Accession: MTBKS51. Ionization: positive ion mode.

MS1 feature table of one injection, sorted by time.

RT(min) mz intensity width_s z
17.76 611.526 9.5e1 5 -
17.76 674.635 9.1e1 5 -
17.76 553.545 8.9e1 4 -
17.76 450.392 8.8e1 5 -
17.76 417.313 8.0e1 5 -
17.76 397.342 7.6e1 5 -
17.76 405.317 7.0e1 10 -
17.76 462.404 6.6e1 3 -
17.76 367.316 6.3e1 5 -
17.76 215.127 5.9e1 9 -
17.77 582.594 1.1e2 9 1
17.77 335.279 1.1e2 4 -
17.77 447.365 1.1e2 3 -
17.77 591.556 1.0e2 15 -
17.77 492.439 9.1e1 8 -
17.77 488.410 8.2e1 3 -
17.77 448.376 6.8e1 4 -
17.77 446.340 5.9e1 3 -
17.77 745.588 5.9e1 3 -
17.77 489.408 1.2e2 8 -
17.77 554.562 1.1e2 3 -
17.77 473.374 1.1e2 2 -
17.77 530.453 1.1e2 9 -
17.77 421.349 9.9e1 9 -
17.77 568.483 8.9e1 4 -
17.77 525.507 8.6e1 4 -
17.77 435.366 7.9e1 5 -
17.77 486.387 7.3e1 4 -
17.78 467.422 1.0e2 13 -
17.78 670.597 1.0e2 3 -
17.78 395.333 7.5e1 5 -
17.78 555.458 7.4e1 5 -
17.78 639.667 4.5e1 4 -
17.79 702.546 1.1e2 5 -
17.79 407.336 9.4e1 31 -
17.79 539.523 9.3e1 3 -
17.79 662.663 8.9e1 4 -
17.79 229.143 6.3e1 5 -
17.79 352.300 3.6e1 4 -
17.80 746.587 1.0e2 16 -
17.80 666.560 4.5e1 3 -
17.81 696.602 9.8e1 3 -
17.81 463.813 6.3e1 3 -
17.82 104.010 1.1e2 2 -
17.82 254.862 1.1e2 2 -
17.82 124.964 1.0e2 2 -
17.83 445.790 1.0e2 5 -
17.83 165.988 7.6e1 7 -
17.83 195.996 7.1e1 2 -
17.84 170.967 7.5e1 4 -
17.84 148.937 5.8e1 2 -
17.85 199.984 9.5e1 3 -
17.85 253.847 3.9e1 4 -
17.87 241.887 1.2e2 7 -
17.87 130.011 1.0e2 11 -
17.87 291.862 5.5e1 2 -
17.88 277.864 8.5e1 6 -
17.88 163.993 6.4e1 9 -
17.88 153.988 5.3e1 4 -
17.88 121.961 1.1e2 8 -
17.88 171.995 1.0e2 15 -
17.88 105.964 6.2e1 8 -
17.88 112.964 4.9e1 5 -
17.88 398.763 3.4e1 4 -
17.89 247.944 5.7e1 3 -
17.89 312.888 5.3e1 5 -
17.90 304.885 1.2e2 3 -
17.90 156.974 9.4e1 10 -
17.90 263.866 5.6e1 4 -
17.90 138.995 5.3e1 5 -
17.90 314.886 3.4e1 3 -
17.90 127.969 3.2e1 12 -
17.90 318.887 3.2e1 3 -
17.91 183.990 7.4e1 6 -
17.91 110.521 7.4e1 12 -
17.91 200.998 5.2e1 11 -
17.92 361.793 3.2e1 3 -
17.93 169.980 1.1e2 8 -
17.93 147.971 1.1e2 14 -
17.93 275.889 9.2e1 9 -
17.93 404.804 5.5e1 8 -
17.93 109.022 3.3e1 12 -
17.93 167.977 3.3e1 3 -
17.94 408.788 1.2e2 8 -
17.94 174.961 6.0e1 5 -
17.94 305.885 6.0e1 4 -
17.94 102.015 5.8e1 22 -
17.94 180.993 4.6e1 11 -
17.94 126.962 4.4e1 5 -
17.94 117.938 3.7e1 8 -
17.94 525.721 3.2e1 11 -
17.95 276.901 4.7e1 3 -
17.96 453.782 6.4e1 8 -
17.96 138.999 5.7e1 11 -
17.96 153.001 5.1e1 7 -
17.96 112.963 5.0e1 5 -
17.96 131.972 3.7e1 13 -
17.96 165.985 3.7e1 13 -
17.99 263.870 6.0e1 13 -
17.99 152.996 4.6e1 7 -
